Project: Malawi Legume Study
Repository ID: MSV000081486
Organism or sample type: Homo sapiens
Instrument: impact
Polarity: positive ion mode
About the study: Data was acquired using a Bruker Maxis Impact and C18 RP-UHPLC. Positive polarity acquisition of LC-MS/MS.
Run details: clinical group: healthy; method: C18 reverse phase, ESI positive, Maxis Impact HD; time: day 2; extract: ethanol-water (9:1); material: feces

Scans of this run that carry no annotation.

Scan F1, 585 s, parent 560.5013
560.5076|100 226.9470|11 324.0824|6 557.5188|5 326.8743|5 351.0152|5 515.3250|5 557.4286|5 158.9610|4 558.4622|4 159.0413|4 357.8668|4 233.0319|4 436.9886|4 193.0888|4 285.1382|4 353.1971|4 521.9107|4 291.2260|4 241.1021|4 255.0579|4 365.9927|4 90.9779|3 285.0370|3 289.1002|3 524.8243|3 532.2035|3 558.3273|3

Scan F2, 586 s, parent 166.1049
124.0869|100 148.0880|10 125.0861|9 149.0824|5 123.0898|4 125.0723|4

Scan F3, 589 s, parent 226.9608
90.9756|100 158.9613|17 159.9692|11 80.9476|4

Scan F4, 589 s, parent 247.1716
124.0867|100 125.0904|16 247.1679|16 148.0860|11 189.1153|9 206.1402|7 164.1186|6 162.9022|6 230.1398|6 229.1368|4 80.9455|4 107.0584|4

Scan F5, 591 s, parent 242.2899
90.9755|100 195.9726|60 181.1458|42 107.9669|31 202.0967|30 203.1351|29 85.1009|28 158.9633|28 198.1476|27 201.1037|27 173.9818|24 137.0990|23 175.9594|22 188.1197|19 200.1272|18 172.9783|16

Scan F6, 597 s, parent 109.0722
109.0759|100 108.0815|18 108.0561|9

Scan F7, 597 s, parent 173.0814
173.0776|100 130.0608|10 113.0354|4

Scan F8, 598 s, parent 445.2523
443.3323|100 331.9436|46 226.9588|27 443.2244|20 399.2317|19 400.2319|17 90.9802|14 313.1604|13 89.0567|13 87.9629|12 308.9349|12 385.1535|12 184.8935|11 399.9339|11 137.0610|11 193.0954|10 263.9335|10 322.9822|10 158.9655|10 311.1389|10 83.0077|10 213.9949|10 177.1127|9 231.0347|9 243.9451|9 402.0775|9 238.1116|9 379.1909|9

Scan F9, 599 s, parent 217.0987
80.9475|100 176.1497|21 215.0870|18 85.0382|18 149.0219|17 177.1084|15 160.0983|14 187.0932|14 177.0779|11 187.1226|11 82.9439|11 90.9718|10

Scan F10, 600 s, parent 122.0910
107.0765|100 107.0619|70 80.9318|67

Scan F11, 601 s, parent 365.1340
365.1366|100 158.9633|42 226.9504|30 90.9754|23 293.1316|6 134.9977|5 345.2021|5 363.2670|5 213.1154|5 227.9586|5 139.0367|4 205.2366|4 95.0501|4 113.0594|4 163.0744|4 215.1021|4 162.9984|4 180.0824|4 147.0060|3 291.0753|3 184.8889|3 231.0535|3 159.0359|3 164.0791|3 287.0493|3 296.9864|3 298.3102|3 298.9248|3

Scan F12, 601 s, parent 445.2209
443.3334|100 195.9683|47 443.2949|41 90.9765|30 399.2295|24 443.2267|16 170.0328|14 247.1369|13 427.0262|12 263.9422|11 223.1012|11 307.9633|11 213.9762|11 331.9453|10 245.0374|9 186.8826|9 315.0923|9 437.4584|9 101.0712|9 187.0407|9 204.9152|9 226.9178|9 139.0722|8 364.1726|8 80.9450|8 351.2125|8 417.1885|8 426.2617|8

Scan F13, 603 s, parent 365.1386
365.1356|100 226.9536|42 90.9747|21 158.9613|18 363.1685|10 163.0161|6 279.1542|6 206.0539|6 87.9767|5 226.9234|5 172.9753|5 195.9711|5 235.0938|5 237.1108|5 295.9031|5 103.9937|4 227.9250|4 251.1243|4 294.9286|4 305.2186|4 123.0459|4 325.1197|4 307.1243|4 329.1798|4 170.9657|4 211.0031|4 218.9237|3 221.1869|3

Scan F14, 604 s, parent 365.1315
365.1367|100 90.9751|23 226.9503|20 158.9626|11 305.2063|5 363.1517|5 176.9773|4 319.1192|4 87.9783|4 164.0137|4 195.1015|4 172.9919|4 298.0148|4 255.0140|4 177.0923|3 184.8868|3 193.0908|3 239.0777|3 123.1129|3 230.9845|3 306.1783|3 345.2117|3 80.0258|3 227.9575|3 248.1343|3 277.1775|3 295.8897|3 125.0187|3

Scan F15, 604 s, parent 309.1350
309.1330|100 195.9694|15 307.1797|12 90.9729|12 195.8674|12 87.9769|9 170.0738|8 173.9881|8 195.1340|7 152.9671|6 196.0134|6 307.1258|6 234.1080|6 263.9597|5 161.9850|5 223.1309|5 242.8426|5

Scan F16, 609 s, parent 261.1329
261.1313|100 126.0318|19 90.9755|16 139.0509|9 124.0851|8 116.9902|7 135.0902|6 214.1485|6 215.0568|5

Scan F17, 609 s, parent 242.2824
242.2851|100 195.9702|23 173.9886|11 90.9728|10 105.0045|10 213.9839|8 147.0257|8 129.9694|7 197.0784|7 184.2070|6 174.0105|6 226.2191|6 172.9787|5 175.9580|5 107.9654|5 214.0316|5 229.1345|5 200.1183|5 85.0996|4 184.0822|4 173.0428|4 179.9801|4

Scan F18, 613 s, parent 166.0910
124.0863|100 125.0888|12 84.0432|11 125.0697|9 148.0951|5 90.9614|4

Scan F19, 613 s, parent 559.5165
559.5203|100 420.8920|18 158.9657|17 190.0189|16 515.3168|14 557.4797|14 265.1826|14 295.8965|14 226.9515|13 415.2565|13 234.1756|13 331.1661|12 104.0084|12 537.8426|12 540.3577|12 293.1350|11 325.9923|11 557.2750|11 203.1270|11 259.0016|11 120.9371|10 256.9586|10 424.9664|10 536.3687|10 213.0083|10 281.2563|10 205.1608|9 221.1115|9

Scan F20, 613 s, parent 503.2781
503.2829|100 501.2676|21 233.0285|15 365.1310|9 457.2825|7 501.3345|7 234.0197|7 288.9562|6 304.8848|5 162.9987|5 132.9868|5 301.1792|5 90.9740|5 432.9953|4 456.8522|4 265.9727|4 358.9574|4 369.0066|4 316.9713|4 159.0018|4 180.0773|4 221.0772|4 408.9862|4 147.9892|4 336.9948|4 406.2232|4 500.7682|4 144.1112|4

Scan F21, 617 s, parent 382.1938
312.0860|100 87.0384|68 380.3104|64 269.0753|60 223.0976|58 352.1309|58 123.0284|50 237.1235|50 86.1041|48 255.1168|48 314.1270|48 303.0459|46 191.0079|42 291.0293|42 315.1543|42 321.1726|42 323.1647|42 147.0512|38 246.9517|38 297.1256|38 315.0190|38 162.9955|36 195.0932|36 215.0396|36 317.2062|36 382.1972|36 245.9839|34 277.1868|32

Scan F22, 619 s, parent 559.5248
557.4084|100 226.9555|72 89.0574|71 516.3194|69 148.0109|66 83.0530|62 189.0186|62 557.3708|57 501.2694|55 219.1068|49 185.1147|48 90.9742|46 242.2892|46 515.3500|46 512.3781|45 245.0794|43 224.0895|42 161.0809|40 290.9581|40 515.2775|40 159.0379|38 410.9788|38 443.9544|38 241.9707|37 295.8931|37 515.1934|37 80.9464|35 256.1244|35

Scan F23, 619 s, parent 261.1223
126.0262|100 90.9753|39 205.1185|19 131.0481|14 158.9680|14 219.1115|13 259.2764|12 100.1149|11

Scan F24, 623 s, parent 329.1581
329.1597|100 90.9768|31 124.0842|21 158.9644|18 327.1770|14 261.0544|13 227.0914|10 327.0429|10 176.0809|9 195.9708|9 261.1418|9 89.9901|8 105.0032|8 151.0109|8 184.9799|8 156.9680|8 260.0072|8 107.0828|7 149.0581|7 137.0566|6 190.9765|6 186.1024|6 232.1091|6 271.0966|6 283.9348|6 152.0912|5 183.0633|5 207.1139|5

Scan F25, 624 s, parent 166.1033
124.0859|100 107.0601|8 84.0427|4

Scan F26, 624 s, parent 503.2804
503.2845|100 501.2827|14 457.2755|12 501.3903|11 365.1374|9 293.2427|8 295.9008|7 226.9601|7 455.1760|7 169.9910|6 435.2823|6 365.2069|6 320.8666|5 334.1618|5 357.1952|5 147.0109|5 267.9857|5 295.0775|5 295.1208|5 353.2327|5 435.2371|4 437.1698|4 501.3282|4 501.5302|4 301.0236|4 448.3570|4 207.1390|4 233.0790|4

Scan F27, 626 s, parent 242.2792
85.1008|100 189.0592|67 107.9641|65 87.9770|61 93.0438|59 237.0052|55 125.9733|53 108.0887|49 196.9704|41 239.9328|41 240.2484|39 135.0866|37 186.1078|37 90.9758|33

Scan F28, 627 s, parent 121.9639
122.0970|100 121.9642|93 122.0712|31 122.1259|19

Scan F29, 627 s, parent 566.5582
548.5412|100 264.2684|75 226.9542|64 549.5422|38 362.9214|28 430.9123|26 563.3844|26 158.9629|22 563.5291|18 233.0271|18 530.5320|17 252.2667|16 295.8898|16 310.3160|16 282.2635|15 564.5043|15 368.9316|14 195.9703|14 473.9890|13 266.2843|13 564.3762|11 225.0239|11 564.3276|11 328.8990|11 441.1813|11 505.3363|11 227.9423|10 236.2392|10

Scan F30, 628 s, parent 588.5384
588.5456|100 494.8911|22 368.9469|18 263.9541|17 499.9777|14 235.9419|14 269.0518|14 389.9032|13 324.0033|13 264.2630|12 113.0643|11 297.1373|11 135.0017|11 523.2041|11 385.0574|11 494.8120|10 519.1046|10 292.1940|10 169.9939|9 513.2191|9 543.3423|9 90.9739|9 160.0421|9 310.3040|9 368.9984|9 178.0966|8 276.0061|8 303.9479|8

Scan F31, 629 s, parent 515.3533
515.3581|100 331.9647|14 195.9716|14 256.2676|12 512.3415|12 295.1516|12 158.9674|9 513.3939|9 196.9709|8 263.9589|8 301.1019|8 467.3662|8 273.2516|8 513.3489|8 243.2911|8 255.1173|8 370.0230|8 308.9879|7 246.0002|7 265.0904|7 431.0349|7 191.0133|6 454.2791|6 123.0439|6 259.0164|6 420.0004|6 448.2223|6 212.0410|6

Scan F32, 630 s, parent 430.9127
226.9524|100 429.2796|51 90.9755|23 429.3152|23 158.9592|22 428.3033|13 429.2222|7 362.9320|6 227.9532|6 294.9270|6 231.0669|5 213.9215|5 222.1164|5 292.9669|5 313.1630|5 388.2285|5 428.9807|5 291.1710|5 312.2965|4 207.0985|4 268.1265|4

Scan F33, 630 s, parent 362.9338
226.9510|100 90.9754|71 158.9648|70 361.1542|13 361.2427|9 255.9391|8 170.0338|7 233.9461|7 159.9707|7 249.1844|7 348.1891|7 107.9653|6 125.0573|6 237.1086|6 179.0722|6 296.1381|6 194.0941|5 80.9308|5 101.0571|5 91.0553|5 98.0656|5 139.0743|5 254.9887|5 297.0691|5 256.1411|4 321.0345|4 250.0679|4 295.1554|4

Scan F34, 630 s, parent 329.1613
329.1577|100 158.9640|10 148.0100|10 191.0166|9 224.0849|7 123.0458|7 238.1220|7 169.9828|6 149.1070|6 207.1306|6 208.1261|6 233.0658|5 111.1131|5 244.0698|5 293.1473|5 327.3126|5 95.0455|5 312.1713|5 90.9739|4 148.0824|4 217.9901|4 108.9811|4 124.0860|4 190.1004|4 194.9993|4 255.1138|4 283.1351|4 257.1227|3
